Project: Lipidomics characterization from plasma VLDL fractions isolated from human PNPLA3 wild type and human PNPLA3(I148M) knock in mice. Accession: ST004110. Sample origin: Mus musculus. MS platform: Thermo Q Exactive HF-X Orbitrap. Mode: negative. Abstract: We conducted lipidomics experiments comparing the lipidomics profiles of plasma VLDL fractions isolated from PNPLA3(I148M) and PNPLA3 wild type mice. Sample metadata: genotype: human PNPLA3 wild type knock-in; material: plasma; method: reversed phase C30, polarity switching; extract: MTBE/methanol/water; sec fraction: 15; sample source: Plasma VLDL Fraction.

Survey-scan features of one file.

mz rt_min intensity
349.9454 1.02 2.0e5
249.0057 1.02 1.8e5
316.9608 1.02 1.4e5
306.9195 1.02 1.3e5
316.9485 1.04 1.8e5
508.8883 1.04 1.5e5
506.8949 1.04 1.4e5
296.8903 1.04 6.8e4
458.9134 1.05 1.3e5
526.8353 1.05 8.4e4
512.8806 1.05 7.9e4
490.8779 1.05 6.9e4
374.9071 1.05 6.6e4
462.9074 1.05 6.6e4
262.9895 1.05 6.0e4
494.8718 1.07 1.6e5
260.9161 1.07 6.1e4
247.1055 1.07 5.6e4
248.9538 1.08 2.1e5
246.9059 1.08 2.0e5
496.8687 1.08 1.4e5
224.8034 1.08 1.1e5
542.8501 1.08 1.1e5
241.1445 1.08 1.0e5
226.9656 1.08 6.2e4
346.8847 1.08 5.4e4
530.8296 1.10 1.1e5
284.1143 1.10 7.6e4
474.9266 1.10 7.1e4
522.9108 1.10 5.5e4
248.9403 1.11 1.6e5
248.9495 1.11 1.3e5
369.9475 1.11 1.2e5
544.8458 1.11 9.9e4
259.0976 1.11 8.9e4
239.0925 1.12 1.9e5
492.8747 1.12 1.4e5
460.9107 1.12 1.3e5
528.8328 1.12 1.1e5
452.9233 1.12 7.0e4
498.8658 1.12 6.3e4
532.8266 1.12 5.7e4
365.1394 1.12 5.3e4
249.1176 1.12 5.2e4
546.8428 1.12 5.2e4
510.8837 1.14 1.2e5
341.0954 1.14 8.7e4
257.0823 1.14 7.6e4
550.9452 1.14 5.8e4
228.1602 1.14 5.3e4
351.1245 1.15 1.2e5
229.0872 1.15 7.5e4
456.8983 1.15 6.3e4
552.9425 1.15 5.6e4
335.1293 1.17 1.1e5
299.0267 1.17 6.8e4
419.1117 1.18 9.5e4
623.2450 1.18 9.3e4
225.0075 1.18 6.3e4
258.1353 1.18 6.2e4
249.9634 1.18 5.9e4
582.9103 1.18 5.6e4
248.9452 1.20 1.6e5
517.2028 1.20 1.6e5
362.8760 1.20 6.4e4
441.1717 1.20 6.1e4
323.9415 1.20 6.0e4
343.9954 1.20 5.2e4
221.0820 1.20 5.1e4
237.0758 1.20 5.1e4
284.9428 1.20 5.1e4
255.0663 1.21 9.3e4
269.1403 1.21 5.3e4
333.1140 1.23 1.7e5
281.0838 1.23 1.1e5
384.9359 1.24 7.5e4
229.0376 1.26 6.1e4
249.0060 1.27 1.9e5
518.2062 1.27 6.2e4
226.8009 1.27 6.1e4
439.1559 1.27 5.9e4
213.0556 1.29 1.5e5
201.1130 1.30 1.9e5
322.9711 1.30 1.3e5
253.1447 1.30 1.3e5
295.1555 1.30 9.2e4
225.0252 1.32 9.6e4
324.9686 1.32 9.3e4
209.1543 1.32 6.5e4
297.9854 1.32 6.2e4
215.1285 1.33 5.6e4
275.8797 1.33 5.4e4
248.7304 1.35 7.2e4
246.8528 1.36 6.0e4
236.1055 1.38 1.1e5
221.1545 1.38 9.0e4
486.9521 1.38 5.2e4
333.0773 1.39 1.1e5
215.0511 1.39 6.1e4
212.9790 1.41 6.3e4
248.8505 1.41 6.2e4
250.1605 1.41 5.7e4
356.9140 1.41 5.2e4
227.8941 1.42 8.2e4
303.9137 1.42 6.4e4
304.9146 1.42 5.5e4
524.1048 1.44 6.6e4
225.0201 1.45 8.8e4
455.1142 1.45 6.2e4
219.0984 1.45 5.7e4
242.0831 1.45 5.2e4
317.0824 1.47 9.5e4
523.1017 1.48 1.9e5
226.8009 1.53 7.0e4
312.0429 1.54 7.8e4
522.9106 1.54 5.3e4
250.9807 1.56 6.5e4
293.1402 1.59 6.8e4
272.8989 1.60 6.1e4
249.0024 1.62 1.8e5
249.2141 1.62 5.5e4
248.8302 1.63 5.2e4
289.0876 1.65 1.3e5
304.9145 1.65 5.5e4
261.1205 1.66 5.6e4
235.9331 1.69 5.1e4
248.9452 1.71 1.6e5
249.1189 1.74 5.6e4
249.0057 1.75 1.7e5
481.9236 1.75 6.3e4
256.9554 1.77 1.5e5
299.1490 1.77 5.6e4
362.8759 1.78 6.1e4
249.0022 1.81 1.8e5
248.9406 1.83 1.6e5
225.0216 1.84 1.0e5
233.1544 1.84 6.0e4
458.8947 1.84 5.2e4
239.9029 1.86 5.3e4
204.9565 1.87 5.8e4
508.8935 1.90 6.2e4
249.0064 1.92 2.0e5
309.1741 1.92 7.7e4
248.8279 1.92 6.6e4
226.9655 1.92 6.3e4
248.9442 1.93 1.7e5
297.9854 1.95 6.5e4
456.8979 1.95 6.1e4
242.1765 1.96 7.3e4
343.9954 1.99 5.3e4
235.9332 2.01 5.8e4
492.8560 2.01 5.4e4
346.1450 2.04 6.7e4
356.8881 2.05 5.9e4
212.9790 2.05 5.7e4
610.8429 2.07 5.3e4
249.0023 2.10 1.9e5
283.1917 2.10 9.9e4
248.9402 2.16 1.7e5
561.8788 2.20 6.5e4
249.9640 2.20 5.2e4
236.9297 2.22 1.4e5
285.9089 2.22 1.1e5
227.9064 2.22 1.1e5
362.8760 2.22 8.6e4
214.8791 2.22 5.7e4
343.9952 2.22 5.3e4
248.7302 2.23 1.0e5
250.9807 2.23 7.8e4
534.9315 2.26 5.3e4
245.9890 2.26 5.2e4
272.8988 2.31 6.1e4
250.1604 2.32 5.3e4
225.0188 2.34 9.2e4
248.8298 2.34 6.8e4
230.0415 2.37 5.0e4
249.1164 2.38 5.5e4
248.9448 2.41 1.9e5
249.0060 2.41 1.9e5
225.7956 2.41 1.2e5
844.9479 2.44 8.8e4
331.9732 2.44 6.2e4
221.8005 2.47 1.6e5
438.8077 2.47 5.9e4
384.9359 2.47 5.8e4
327.1804 2.47 5.3e4
284.9429 2.49 5.4e4
571.8935 2.50 5.4e4
542.8539 2.50 5.1e4
208.0726 2.52 6.9e4
480.9607 2.52 5.2e4
238.0081 2.53 1.6e5
485.1399 2.53 7.9e4
534.9315 2.55 5.3e4
249.2137 2.58 7.4e4
285.9092 2.59 6.6e4
235.9192 2.59 6.1e4
214.8793 2.59 5.0e4
380.9312 2.61 9.8e4
297.9854 2.61 5.5e4
